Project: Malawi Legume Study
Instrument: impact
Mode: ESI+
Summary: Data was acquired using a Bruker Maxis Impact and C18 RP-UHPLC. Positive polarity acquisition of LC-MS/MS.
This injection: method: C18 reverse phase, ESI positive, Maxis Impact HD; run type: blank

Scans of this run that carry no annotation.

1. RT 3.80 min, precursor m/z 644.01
Big peaks (over 30%): [644.01]
Mid-size peaks (10 to 30%): [247.06 285.09 301.83 337.13 346.91 484.55 520.45 549.46 559.42 596.49 600.07 644.07 644.37]
Small peaks (up to 10%): [187.10 250.24 264.13 303.18 337.07 337.20 364.24 414.00 419.10 420.89 473.15 478.98 504.10 518.51 527.99 541.38 569.74 586.97 602.03 609.99 620.72 636.28]

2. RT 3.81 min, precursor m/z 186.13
Big peaks (over 30%): [163.11]
Mid-size peaks (10 to 30%): [93.04 144.99 180.02 181.12 186.13]
Small peaks (up to 10%): [79.02 84.96 99.05 107.05 114.01 114.97 117.00 119.97 134.03 135.01 141.47 145.11 145.93 147.00 148.52 150.48 152.49 156.07 159.97 161.99 163.00 163.94 164.12 164.91 165.10 165.12 176.05 181.01 181.10 181.95]

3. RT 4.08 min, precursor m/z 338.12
Big peaks (over 30%): [136.00 155.01 201.01 206.92 212.93 223.59 251.05 256.94 257.06 264.95 275.14 276.93 282.95 289.48 290.91 296.15 301.10 304.86 312.79 313.20 317.99 319.92 338.11]
Mid-size peaks (10 to 30%): [193.04 216.95 219.07 241.12 245.03 248.89 259.00 266.90 275.91 286.48 288.99 295.36 297.20]

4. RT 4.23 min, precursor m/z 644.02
Big peaks (over 30%): [644.01]
Mid-size peaks (10 to 30%): [527.53]
Small peaks (up to 10%): [207.01 210.14 219.03 291.02 293.05 330.97 339.22 343.92 353.99 357.87 361.00 404.74 418.82 427.09 476.49 497.16 513.03 517.18 523.61 524.86 541.50 550.52 553.94 554.94 555.03 561.90 576.01 580.01 586.46 597.27 602.02 604.96 621.02 629.98]

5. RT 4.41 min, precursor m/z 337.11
Big peaks (over 30%): [337.11]
Mid-size peaks (10 to 30%): [177.04 255.04 337.05 337.25]
Small peaks (up to 10%): [106.17 117.99 149.38 198.46 207.48 213.51 243.01 256.90 262.96 267.07 274.90 277.90 278.95 284.86 291.09 293.11 294.01 318.88 323.00 331.20 337.19]

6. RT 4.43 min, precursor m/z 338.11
Big peaks (over 30%): [338.12]
Mid-size peaks (10 to 30%): [133.11 142.99 179.00 189.01 206.13 212.84 216.90 218.19 236.03 247.06 247.40 249.49 255.14 276.90 277.49 288.38 295.10 297.17 298.98 303.97 314.21 319.92 321.21 330.93 332.23 333.19 333.92 338.23 338.27]

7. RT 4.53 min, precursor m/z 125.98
Big peaks (over 30%): [84.96]
Mid-size peaks (10 to 30%): [102.97]
Small peaks (up to 10%): [102.95 120.97]

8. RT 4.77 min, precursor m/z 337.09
Big peaks (over 30%): [337.10]
Mid-size peaks (10 to 30%): [331.22]
Small peaks (up to 10%): [122.00 136.05 161.13 178.10 200.89 257.88 263.95 266.98 276.15 291.12 292.45 296.96 300.95 303.04 310.92 314.19 315.94 332.00 333.16]

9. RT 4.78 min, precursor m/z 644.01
Big peaks (over 30%): [644.02]
Mid-size peaks (10 to 30%): [224.94 249.41 321.03 327.78 488.97 490.01 602.05 630.73]
Small peaks (up to 10%): [200.92 200.98 201.01 203.03 247.03 294.91 317.00 328.97 340.97 347.02 360.08 364.83 470.91 471.19 507.92 523.18 526.90 529.82 539.91 543.10 545.32 578.03 578.41 580.97 585.33 600.01 618.03]

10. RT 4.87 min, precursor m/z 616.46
Big peaks (over 30%): [138.76 223.93 245.94 248.92 274.93 287.94 351.96 353.95 393.97 414.00 475.99 540.01 573.58 602.03 616.46]
Mid-size peaks (10 to 30%): [98.44 195.43 212.92 226.96 233.18 243.94 244.92 247.85 247.93 250.91 269.93 279.93 290.92 331.95 373.96 386.69 388.92 415.96 434.88 525.65 527.56]

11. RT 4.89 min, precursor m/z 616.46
Big peaks (over 30%): [204.98 210.94 212.91 247.93 248.98 254.93 266.92 267.94 272.93 274.93 291.93 292.92 309.95 311.95 331.95 393.96 455.99 459.37 477.98 538.04 540.00 550.53 599.39 616.45]
Mid-size peaks (10 to 30%): [77.88 85.05 184.97 208.91 227.93 269.93 290.92 297.09 458.71 486.31 526.91 616.40]

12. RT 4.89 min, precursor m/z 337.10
Big peaks (over 30%): [337.10]
Mid-size peaks (10 to 30%): [335.18]
Small peaks (up to 10%): [166.16 171.11 180.93 212.87 220.96 237.08 244.93 253.01 265.13 273.00 279.17 287.19 288.03 292.94 292.97 297.10 298.46 302.63 314.84 330.91 331.21 337.05]

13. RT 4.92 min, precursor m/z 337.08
Big peaks (over 30%): [337.11]
Mid-size peaks (10 to 30%): [337.07]
Small peaks (up to 10%): [158.93 165.12 186.87 199.05 212.04 227.07 236.88 250.93 251.08 272.09 272.94 273.06 278.86 280.21 286.89 287.64 291.12 294.60 294.90 296.03 311.78 313.01 313.60 326.44 334.92 335.18]

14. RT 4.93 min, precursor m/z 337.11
Big peaks (over 30%): [337.11]
Mid-size peaks (10 to 30%): [191.42]
Small peaks (up to 10%): [149.06 158.93 196.02 197.13 201.08 207.14 209.07 229.08 234.52 235.96 246.10 259.06 271.00 271.07 287.66 289.18 304.51 310.26 310.91 312.91 314.87 326.60 333.87 335.18 337.34]

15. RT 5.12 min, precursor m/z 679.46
Big peaks (over 30%): [679.46]
Mid-size peaks (10 to 30%): [307.98]
Small peaks (up to 10%): [136.00 136.07 179.02 184.07 195.16 216.92 268.03 269.00 274.88 281.00 357.22 401.84 444.46 451.00 466.97 496.45 528.63 528.86 536.52 557.65 566.95 575.94 579.59 592.21 610.01 612.47 622.04 625.90 631.15 635.85 641.02 651.00 672.00 677.43]

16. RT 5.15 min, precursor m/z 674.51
Big peaks (over 30%): [124.08 126.17 129.11 131.07 133.97 168.94 177.02 189.80 241.89 245.03 253.13 259.05 315.05 325.04 357.95 398.45 405.43 415.87 448.38 472.99 490.99 520.00 528.93 537.50 547.25 550.97 582.01 584.40 584.92 606.90 608.22 622.03 645.97 655.10 670.86 674.50]

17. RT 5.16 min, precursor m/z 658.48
Big peaks (over 30%): [117.09 175.13]
Mid-size peaks (10 to 30%): [98.99 233.17 264.46 349.27 407.30 584.51 622.02 628.82]
Small peaks (up to 10%): [99.08 115.08 118.10 135.11 176.13 197.93 207.00 209.05 279.05 291.15 303.99 360.84 373.03 409.12 425.28 469.12 532.58 533.03 556.29 562.90 585.02 592.00 592.68 614.50 615.19 646.93]

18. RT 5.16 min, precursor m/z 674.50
Big peaks (over 30%): [83.08 123.04 234.89 254.89 265.01 309.57 321.03 351.26 368.98 382.54 396.42 412.14 415.17 433.04 452.12 508.99 531.77 535.01 537.30 552.96 569.44 576.51 585.04 607.03 610.39 613.51 618.34 622.04 622.90 628.94 629.55 631.02 639.98 669.00 672.25 674.49]

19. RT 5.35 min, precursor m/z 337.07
Big peaks (over 30%): [337.10]
Mid-size peaks (10 to 30%): [294.90]
Small peaks (up to 10%): [84.96 118.00 125.02 128.55 149.98 227.93 230.97 246.00 247.12 253.98 270.14 298.07 303.11 319.62 321.07 324.94 334.98 335.12 335.18 335.22 337.20 337.24]

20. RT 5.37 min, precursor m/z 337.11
Big peaks (over 30%): [337.10]
Mid-size peaks (10 to 30%): [248.06 295.28 307.99 311.68 316.33 321.49 331.26]
Small peaks (up to 10%): [171.04 179.14 188.92 209.87 226.32 234.49 270.99 277.04 291.49 295.97 300.00 305.93 311.91 325.94 337.23]

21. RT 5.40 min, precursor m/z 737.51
Big peaks (over 30%): [737.50]
Small peaks (up to 10%): [114.08 155.02 175.03 179.04 184.08 210.90 216.92 245.05 254.98 358.98 366.84 415.24 416.63 431.76 443.94 448.98 460.08 462.75 487.06 538.32 590.44 606.89 619.47 633.72 639.00 640.47 645.12 660.99 691.04 697.35 714.04 732.28 733.88 735.54 737.20]

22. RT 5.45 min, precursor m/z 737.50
Big peaks (over 30%): [737.50]
Small peaks (up to 10%): [184.07 199.10 212.14 260.12 293.87 302.02 331.21 335.02 337.03 383.46 392.94 400.06 400.43 430.93 431.81 454.86 503.20 516.39 541.45 558.94 616.17 622.76 626.94 645.04 652.85 659.91 662.14 682.83 710.06 713.05 730.79 735.50 735.96 737.37 737.40]

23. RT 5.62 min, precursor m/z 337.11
Big peaks (over 30%): [337.10]
Mid-size peaks (10 to 30%): [298.35 304.61]
Small peaks (up to 10%): [137.09 188.02 206.12 230.93 256.94 257.07 274.24 285.64 298.83 308.12 313.68 313.95 315.52 318.18 326.40 326.87 327.07 336.90 337.16]

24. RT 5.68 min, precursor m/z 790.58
Big peaks (over 30%): [175.13 184.07 240.26 247.00 249.15 250.04 348.64 392.02 393.03 395.10 398.90 437.02 443.91 479.03 523.38 527.51 534.81 539.25 570.49 576.87 582.72 584.79 604.36 660.99 686.89 704.75 705.77 716.64 720.91 735.88 736.00 746.04 747.05 759.60 764.02 790.60]

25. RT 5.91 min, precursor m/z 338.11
Big peaks (over 30%): [189.02 214.48 232.94 285.13 287.07 296.58 297.19 303.94 304.52 316.63 320.11 328.62 338.11]
Mid-size peaks (10 to 30%): [224.98 271.31]

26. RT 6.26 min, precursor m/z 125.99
Big peaks (over 30%): [84.96]
Mid-size peaks (10 to 30%): [84.94 102.04]
Small peaks (up to 10%): [96.99 102.97 116.97 124.09 125.99 126.07]

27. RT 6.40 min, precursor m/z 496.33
Big peaks (over 30%): [496.33]
Mid-size peaks (10 to 30%): [184.07 215.14 313.28 494.37]
Small peaks (up to 10%): [80.95 88.04 89.06 95.09 125.10 186.12 210.09 214.03 223.14 238.97 269.09 292.21 305.21 352.93 393.93 402.98 408.79 423.22 449.93 452.32 453.51 461.53 466.28 466.75 469.15 477.30 479.33 479.94 484.91 493.83 494.56]

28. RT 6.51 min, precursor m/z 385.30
Big peaks (over 30%): [385.29]
Mid-size peaks (10 to 30%): [315.23 324.34 328.96 338.03]
Small peaks (up to 10%): [123.07 180.62 222.67 242.09 247.12 318.30 324.16 342.61 369.35 383.29 385.14 385.25]

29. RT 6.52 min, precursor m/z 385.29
Big peaks (over 30%): [385.29]
Mid-size peaks (10 to 30%): [259.05]
Small peaks (up to 10%): [87.04 95.08 97.07 143.05 147.11 219.91 226.20 265.91 307.13 320.33 320.96 324.33 331.21 340.23 360.26]

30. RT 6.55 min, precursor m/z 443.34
Big peaks (over 30%): [443.33]
Mid-size peaks (10 to 30%): [273.85 285.02 299.69]
Small peaks (up to 10%): [117.05 153.06 223.07 279.23 284.12 286.62 295.12 302.47 339.22 357.84 372.01 392.01 398.11 400.81 401.92 421.47 423.10 441.33 443.29]

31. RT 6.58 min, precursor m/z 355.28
Big peaks (over 30%): [355.28]
Mid-size peaks (10 to 30%): [332.62]
Small peaks (up to 10%): [77.00 130.93 170.01 220.93 223.98 230.14 254.14 259.00 268.96 275.69 284.00 288.92 309.04 313.02 321.67 327.09 331.14 331.24 331.31 332.28 333.05 334.60 338.34 348.74 349.48 353.25]

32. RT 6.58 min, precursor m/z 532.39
Big peaks (over 30%): [532.39]
Mid-size peaks (10 to 30%): [164.01 188.05 339.23 510.49 532.44]
Small peaks (up to 10%): [96.04 232.83 254.93 275.94 308.63 326.90 373.19 394.82 398.18 415.16 442.19 446.57 471.27 484.03 485.20 494.24 495.76 509.88 511.01 517.05 529.03]

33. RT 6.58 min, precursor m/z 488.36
Big peaks (over 30%): [488.29 488.32 488.37]
Mid-size peaks (10 to 30%): [89.59 118.00 137.00 158.96 181.10 221.08 223.01 238.14 248.92 263.02 313.27 357.24 360.90 379.08 385.25 417.92 419.20 443.08 444.62 446.92 465.01 469.27]

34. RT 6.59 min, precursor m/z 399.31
Big peaks (over 30%): [399.31]
Mid-size peaks (10 to 30%): [291.67]
Small peaks (up to 10%): [116.97 124.12 146.99 175.95 181.10 206.93 228.15 243.90 259.98 285.05 338.85 345.08 353.22 355.17 355.22 356.08 357.24 360.17 367.98 371.24 374.98 377.00 378.01 397.19 397.25 399.18]

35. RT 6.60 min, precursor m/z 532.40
Big peaks (over 30%): [532.40]
Mid-size peaks (10 to 30%): [237.11 238.92 291.21 300.91 329.19 337.11 337.21 338.28 345.16 360.91 390.91 400.91 437.21 462.66 463.18 485.79 513.00 532.49]

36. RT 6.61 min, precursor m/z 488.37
Big peaks (over 30%): [488.36]
Mid-size peaks (10 to 30%): [158.95 161.06 176.99 193.99 197.01 228.91 231.09 234.94 255.03 291.02 370.00 381.77 418.75 427.67 434.03 439.76 450.21 450.32 451.25 471.25 478.74 482.79 485.38 488.28]

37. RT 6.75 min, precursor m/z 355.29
Big peaks (over 30%): [355.28]
Mid-size peaks (10 to 30%): [331.31]
Small peaks (up to 10%): [77.00 109.03 110.06 117.07 120.42 189.16 193.19 194.96 228.92 232.11 276.08 286.27 293.30 307.10 313.30 314.30 331.89 338.34 338.97 340.36 349.32 353.27 354.97 355.13]

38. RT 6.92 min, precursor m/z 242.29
Big peaks (over 30%): [242.29]
Mid-size peaks (10 to 30%): [218.13]
Small peaks (up to 10%): [97.99 113.13 195.93 217.01 217.55 240.24]

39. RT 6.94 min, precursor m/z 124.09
Big peaks (over 30%): [124.09]
Mid-size peaks (10 to 30%): [107.09]
Small peaks (up to 10%): [78.11 79.05 105.94 115.97 124.04]

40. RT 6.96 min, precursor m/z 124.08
Big peaks (over 30%): [124.09]
Small peaks (up to 10%): [84.96 90.95 108.04 116.97 124.05]
